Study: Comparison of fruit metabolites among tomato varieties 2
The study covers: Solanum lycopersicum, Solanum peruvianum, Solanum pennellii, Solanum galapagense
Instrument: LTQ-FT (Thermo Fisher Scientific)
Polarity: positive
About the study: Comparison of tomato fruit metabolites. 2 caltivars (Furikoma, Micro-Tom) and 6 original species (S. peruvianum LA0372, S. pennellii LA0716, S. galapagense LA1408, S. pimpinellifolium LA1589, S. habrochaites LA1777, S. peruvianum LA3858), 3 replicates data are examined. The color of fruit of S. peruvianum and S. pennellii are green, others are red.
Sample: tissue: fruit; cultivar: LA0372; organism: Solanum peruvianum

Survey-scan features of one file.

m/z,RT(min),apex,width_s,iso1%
1119.729,42.85,2.7e4,398,-
198.185,42.91,7.5e3,16,-
1104.616,42.93,2.1e4,16,58
540.604,42.93,1.7e4,62,-
496.333,42.96,6.2e4,19,22
468.309,42.96,1.4e4,11,-
541.273,42.96,7.7e3,19,-
810.949,42.96,5.2e3,13,-
237.187,42.99,8.5e3,24,-
812.418,43.01,9.9e3,16,-
311.995,43.04,7.0e3,26,-
381.036,43.06,2.3e4,62,-
1101.661,43.09,1.2e4,45,-
810.936,43.09,9.5e3,25,-
1139.611,43.09,8.4e3,20,85
780.556,43.12,1.4e4,102,-
1254.536,43.12,1.1e4,24,-
382.029,43.14,1.6e4,49,-
726.360,43.14,1.2e4,22,-
295.227,43.17,1.6e4,10,-
469.347,43.17,8.6e3,15,-
611.275,43.17,6.8e3,17,-
316.285,43.20,2.6e4,10,-
249.206,43.20,2.4e4,54,-
540.621,43.20,1.0e4,83,-
810.883,43.26,1.3e4,60,-
437.374,43.26,9.8e3,7,-
142.097,43.26,9.3e3,21,-
522.356,43.29,1.4e4,11,-
470.357,43.29,1.3e4,58,-
741.511,43.32,6.5e3,19,-
740.492,43.41,5.3e3,11,-
309.998,43.44,2.0e4,64,-
470.357,43.44,9.6e3,30,-
732.545,43.44,7.6e3,59,-
308.001,43.47,2.3e4,38,-
378.045,43.55,8.3e3,36,-
781.559,43.59,8.3e3,20,-
541.282,43.64,3.8e4,87,-
609.291,43.64,3.3e4,284,-
295.227,43.64,2.9e4,11,-
381.036,43.64,2.7e4,42,-
309.998,43.64,2.5e4,11,-
810.380,43.64,1.5e4,13,-
237.187,43.64,9.5e3,16,-
379.030,43.64,4.7e3,29,-
1139.612,43.67,7.2e3,40,94
744.535,43.67,6.5e3,20,-
541.615,43.70,1.3e4,18,-
609.241,43.73,7.9e3,23,-
249.206,43.76,1.9e4,12,-
469.347,43.76,7.5e3,56,-
1118.686,43.79,7.7e3,76,-
540.939,43.82,1.5e4,30,-
546.279,43.82,1.0e4,34,-
338.342,43.82,6.8e3,16,-
379.043,43.82,4.7e3,13,-
382.029,43.85,1.5e4,7,-
769.559,43.85,9.7e3,14,-
1123.715,43.85,5.9e3,13,-
811.384,43.85,4.7e3,12,-
1101.660,43.91,8.8e3,11,-
271.188,43.91,8.8e3,22,-
744.538,43.94,4.9e3,11,-
781.559,43.97,7.2e3,31,-
731.543,44.03,4.3e4,155,-
553.596,44.03,1.0e4,32,-
740.507,44.03,9.2e3,11,-
235.185,44.03,3.6e3,11,-
811.383,44.06,5.5e3,7,-
236.177,44.06,4.3e3,11,-
540.604,44.09,1.7e4,142,-
757.530,44.09,6.8e3,29,-
810.899,44.15,2.2e4,340,-
376.023,44.15,6.2e3,24,-
611.278,44.15,5.2e3,13,-
540.957,44.15,5.0e3,22,-
311.995,44.18,9.3e3,20,-
381.036,44.24,2.7e4,40,-
540.938,44.24,1.3e4,20,-
378.020,44.24,6.1e3,22,-
327.272,44.28,1.4e4,131,-
810.881,44.28,1.2e4,11,-
236.186,44.28,9.4e3,65,-
610.295,44.28,9.1e3,22,-
772.551,44.31,4.1e4,88,-
541.616,44.34,1.5e4,24,-
470.357,44.34,1.0e4,92,-
308.001,44.37,3.0e4,65,-
309.998,44.37,2.4e4,63,-
1254.537,44.40,7.6e3,9,-
756.525,44.49,6.6e3,13,-
236.177,44.49,4.4e3,7,-
758.561,44.55,1.1e4,14,-
380.036,44.55,1.1e4,68,-
380.042,44.55,8.7e3,72,-
810.883,44.58,1.1e4,9,-
731.524,44.58,6.1e3,40,-
266.233,44.61,2.0e4,18,-
854.585,44.61,1.3e4,11,-
811.401,44.61,9.4e3,59,-
235.183,44.67,4.1e4,9,-
469.348,44.67,9.6e3,33,-
235.175,44.70,7.9e3,11,-
730.511,44.70,7.1e3,23,-
773.554,44.73,1.9e4,60,-
810.382,44.73,1.4e4,25,-
249.206,44.76,1.9e4,56,-
382.030,44.79,1.9e4,77,-
754.542,44.79,1.1e4,61,-
1139.694,44.79,5.3e3,9,-
780.557,44.85,1.2e4,32,-
810.560,44.85,1.1e4,20,-
1495.786,44.88,1.3e4,18,-
540.955,44.88,8.5e3,14,-
1255.537,44.88,7.8e3,40,-
235.175,44.88,5.4e3,25,-
730.523,44.94,1.3e4,54,-
766.534,44.94,1.3e4,16,-
758.562,44.94,8.8e3,14,-
609.242,44.97,7.6e3,68,-
540.939,45.00,1.2e4,48,-
380.042,45.00,7.1e3,14,-
810.936,45.03,9.9e3,54,-
610.298,45.03,9.0e3,14,-
279.159,45.06,1.6e4,9,-
714.492,45.06,1.3e4,47,-
812.420,45.06,7.6e3,18,-
810.448,45.06,7.1e3,12,-
768.523,45.06,6.8e3,16,-
715.511,45.09,5.0e4,105,24
308.001,45.12,2.2e4,20,-
381.036,45.14,2.6e4,27,-
726.361,45.14,9.8e3,32,-
1126.686,45.14,9.6e3,39,-
732.545,45.14,7.6e3,25,-
540.621,45.14,7.4e3,14,-
722.507,45.17,1.7e4,18,-
311.995,45.20,1.0e4,18,-
1255.531,45.20,8.7e3,7,-
778.522,45.20,4.6e3,18,-
236.178,45.20,4.0e3,9,-
279.159,45.23,4.2e4,11,-
714.492,45.23,1.7e4,47,-
541.617,45.23,9.3e3,13,-
469.347,45.23,8.7e3,31,-
779.544,45.29,1.5e4,109,-
741.527,45.29,8.4e3,7,-
768.537,45.29,7.3e3,14,-
743.544,45.29,4.9e3,21,-
678.479,45.32,2.2e4,14,-
309.998,45.32,2.1e4,22,-
345.282,45.32,1.1e4,79,-
237.187,45.32,8.2e3,31,-
249.206,45.35,1.9e4,36,-
811.384,45.35,6.9e3,30,-
541.282,45.38,3.5e4,114,-
349.238,45.38,2.4e4,11,-
327.272,45.38,1.3e4,44,-
235.184,45.38,1.0e4,14,-
368.426,45.38,9.3e3,9,-
540.957,45.38,7.0e3,31,-
239.212,45.38,6.6e3,14,-
1118.684,45.38,5.2e3,23,-
382.029,45.41,1.3e4,18,-
715.495,45.41,8.8e3,48,-
189.016,45.41,4.8e3,13,-
778.541,45.44,3.4e4,113,-
818.916,45.47,1.1e4,27,-
810.435,45.47,9.2e3,114,-
540.621,45.47,7.9e3,11,-
235.174,45.47,6.0e3,25,-
634.454,45.53,2.4e4,18,-
610.299,45.56,7.9e3,13,-
811.400,45.56,7.7e3,42,-
376.023,45.56,6.5e3,16,-
769.559,45.59,2.1e4,152,-
309.998,45.59,2.0e4,20,-
379.043,45.62,6.0e3,29,-
611.278,45.69,7.5e3,31,-
590.428,45.72,2.9e4,16,-
756.537,45.72,6.5e3,9,-
143.060,45.75,5.5e3,22,-
239.212,45.75,4.7e3,9,-
590.416,45.78,7.9e3,16,-
266.233,45.87,1.9e4,90,-
546.401,45.90,3.4e4,20,31
382.030,45.93,1.5e4,33,-
810.382,45.93,1.0e4,44,-
609.310,45.93,6.3e3,33,-
469.348,45.93,5.9e3,11,-
754.542,45.96,8.9e3,9,-
380.042,45.96,6.7e3,26,-
235.175,45.99,6.9e3,17,-
308.001,46.02,2.5e4,46,-
1126.689,46.02,1.0e4,31,-
236.178,46.02,6.9e3,46,-
502.374,46.05,3.4e4,17,26
1142.662,46.05,6.7e3,24,-
309.998,46.08,2.6e4,44,-
382.030,46.08,1.6e4,43,-
1123.715,46.08,8.9e3,22,-
609.241,46.14,6.3e3,53,-
768.556,46.17,4.1e4,168,-
742.541,46.17,1.5e4,75,-
472.364,46.17,9.3e3,9,-
794.571,46.21,1.0e4,39,-
1124.606,46.21,7.8e3,13,-
236.186,46.21,7.0e3,13,-
237.187,46.21,5.6e3,11,-
458.348,46.24,2.3e4,17,-
394.308,46.24,8.2e3,7,-
381.031,46.24,5.6e3,15,-
798.567,46.27,1.7e4,109,-
810.936,46.27,1.0e4,28,-
414.322,46.30,1.5e4,20,-
419.278,46.30,1.1e4,13,-
754.540,46.30,7.8e3,18,-
553.263,46.33,1.2e4,13,81
726.362,46.36,9.4e3,53,-
743.543,46.36,6.2e3,11,-
611.275,46.39,5.0e3,11,-
1118.681,46.45,7.6e3,13,-
104.166,46.45,7.5e3,11,-
810.884,46.51,1.2e4,18,-
811.401,46.51,1.1e4,13,-
377.047,46.51,7.2e3,30,-
541.282,46.54,2.7e4,36,-
1255.538,46.54,1.2e4,24,-
768.538,46.54,8.0e3,15,-
235.175,46.54,7.5e3,19,-
810.448,46.54,5.9e3,11,-
378.020,46.54,5.8e3,28,-
799.571,46.58,9.8e3,37,-
609.309,46.58,7.4e3,17,-
754.475,46.61,1.8e4,19,-
266.232,46.61,1.8e4,17,-
540.956,46.61,4.9e3,15,-
470.357,46.64,1.1e4,114,-
309.998,46.67,2.5e4,17,-
236.178,46.67,7.2e3,54,-
1139.614,46.70,1.1e4,99,63
1123.715,46.70,8.5e3,17,-
380.042,46.70,6.3e3,32,-
308.001,46.73,2.8e4,45,-
818.916,46.73,1.3e4,65,-
236.188,46.73,5.6e3,13,-
376.023,46.73,4.6e3,17,-
469.347,46.80,6.4e3,74,-
378.020,46.80,5.0e3,11,-
539.623,46.83,1.1e4,24,-
239.212,46.83,7.1e3,13,-
367.285,46.86,3.3e4,11,-
710.435,46.86,2.4e4,11,-
811.920,46.89,2.5e4,116,-
609.310,46.92,4.6e3,19,-
308.001,46.95,2.5e4,7,-
1123.716,46.95,8.6e3,44,-
541.617,46.98,1.3e4,7,-
810.381,46.98,1.0e4,36,-
249.206,47.01,1.6e4,53,-
327.272,47.01,1.1e4,20,-
799.571,47.01,9.7e3,20,-
311.995,47.01,8.5e3,17,-
726.361,47.04,1.1e4,55,-
541.282,47.08,2.7e4,70,-
1495.801,47.08,1.1e4,17,-
1120.730,47.11,7.8e3,13,-
1101.662,47.14,1.0e4,13,-
327.272,47.17,1.3e4,31,-
380.042,47.17,8.5e3,22,-
482.325,47.20,1.2e4,22,-
1123.603,47.20,8.6e3,17,-
1255.537,47.20,8.0e3,26,-
540.938,47.23,1.2e4,116,-
382.030,47.26,1.6e4,65,-
345.282,47.26,1.3e4,63,-
1097.581,47.29,1.1e4,7,-
810.378,47.29,7.8e3,15,149
611.276,47.29,7.2e3,31,-
381.036,47.32,2.8e4,46,-
609.241,47.32,7.3e3,26,-
308.001,47.35,2.4e4,24,-
415.198,47.35,1.1e4,48,-
377.046,47.35,5.8e3,11,-
1125.648,47.38,9.1e3,35,-
553.597,47.41,1.2e4,29,-
541.275,47.47,7.9e3,17,-
380.041,47.47,7.5e3,22,-
377.033,47.50,5.3e3,48,-
1140.659,47.54,4.9e4,673,-
470.358,47.54,1.0e4,22,-
143.060,47.54,7.5e3,29,-
1118.685,47.54,6.5e3,20,-
1102.666,47.54,5.7e3,18,-
309.998,47.57,2.6e4,50,-
235.188,47.57,4.2e3,15,-
610.295,47.60,1.2e4,39,-
540.939,47.60,6.7e3,18,-
1124.606,47.60,6.1e3,15,-
1255.540,47.63,8.7e3,16,-
235.183,47.66,4.2e4,7,-
540.956,47.66,5.0e3,22,-
266.233,47.69,1.9e4,22,-
600.469,47.69,9.5e3,11,-
469.348,47.72,8.2e3,16,-
610.304,47.72,5.4e3,37,-
1139.656,47.75,6.7e4,696,-
756.556,47.75,1.7e4,70,-
609.242,47.75,4.5e3,16,-
810.397,47.78,2.6e4,512,31
309.998,47.78,2.5e4,27,-
1141.661,47.78,2.0e4,86,-
236.186,47.78,1.1e4,18,-
810.435,47.78,1.0e4,33,-
615.406,47.78,9.6e3,18,-
380.044,47.78,5.7e3,16,-
740.506,47.78,5.6e3,13,-
367.285,47.81,1.9e4,7,-
975.558,47.81,1.2e4,9,-
541.616,47.81,1.2e4,18,-
501.392,47.81,1.1e4,11,-
237.187,47.84,9.6e3,55,-
236.178,47.87,5.7e3,29,-
508.400,47.90,2.1e4,18,-
556.443,47.90,1.3e4,7,-
782.570,47.90,9.0e3,11,-
381.036,47.93,2.5e4,13,-
382.029,47.99,1.6e4,26,-
810.382,48.02,1.4e4,40,-
235.176,48.06,1.1e4,51,-
541.615,48.09,1.4e4,46,-
1255.535,48.09,9.9e3,24,-
512.416,48.12,1.2e4,9,-
380.036,48.12,1.1e4,27,-
143.060,48.12,6.6e3,29,-
266.233,48.18,1.5e4,52,-
1118.687,48.18,6.2e3,24,-
235.185,48.18,4.6e3,18,-
726.360,48.24,1.3e4,11,-
237.187,48.24,6.1e3,13,-
610.296,48.27,1.2e4,37,-
258.659,48.27,6.6e3,11,-
553.596,48.30,1.1e4,31,-
540.603,48.30,7.6e3,8,-
609.309,48.30,7.1e3,72,-
641.272,48.30,5.8e3,11,-
541.282,48.33,2.7e4,50,-
540.938,48.33,1.3e4,45,-
469.347,48.33,7.5e3,54,-
610.302,48.33,7.1e3,15,-
309.998,48.36,2.1e4,24,-
810.936,48.36,1.1e4,44,-
1101.660,48.36,9.2e3,50,-
1125.647,48.36,8.0e3,39,-
741.528,48.39,1.4e4,125,-
611.277,48.39,7.4e3,26,-
378.020,48.39,5.6e3,20,-
424.364,48.45,1.1e4,13,-
311.995,48.45,1.0e4,21,-
236.186,48.49,7.1e3,28,-
702.537,48.52,1.1e4,20,-
1102.663,48.55,4.1e3,13,-
810.882,48.58,9.8e3,28,-
740.524,48.61,3.1e4,142,-
782.570,48.61,9.4e3,33,-
611.278,48.64,7.6e3,15,-
380.337,48.67,9.2e3,9,-
309.998,48.70,2.8e4,11,-
1140.620,48.70,8.0e3,7,-
811.399,48.70,7.9e3,7,-
1255.538,48.70,6.7e3,19,-
810.435,48.76,9.6e3,41,-
798.566,48.83,8.6e3,34,-
609.240,48.83,6.4e3,9,-
235.183,48.86,4.1e4,7,17
658.511,48.86,1.6e4,35,-
235.174,48.89,4.7e3,9,-
1118.688,48.95,7.6e3,20,-
540.622,48.95,4.5e3,18,-
756.556,48.98,1.3e4,37,-
746.564,48.98,1.1e4,17,-
756.492,48.98,1.0e4,33,-
235.182,49.01,4.8e4,26,-
309.998,49.07,2.7e4,89,-
382.030,49.07,1.9e4,56,-
738.480,49.13,1.7e4,18,-
810.899,49.13,1.4e4,16,-
702.537,49.16,1.0e4,27,-
609.240,49.19,8.2e3,26,-
570.458,49.22,1.9e4,22,-
810.381,49.22,1.6e4,31,63
415.198,49.22,1.1e4,20,-
726.361,49.22,7.7e3,24,-
721.454,49.25,1.8e4,18,-
489.358,49.25,1.4e4,9,-
506.385,49.25,1.2e4,16,-
798.569,49.25,7.3e3,20,-
308.001,49.28,3.0e4,114,-
381.036,49.28,2.6e4,118,-
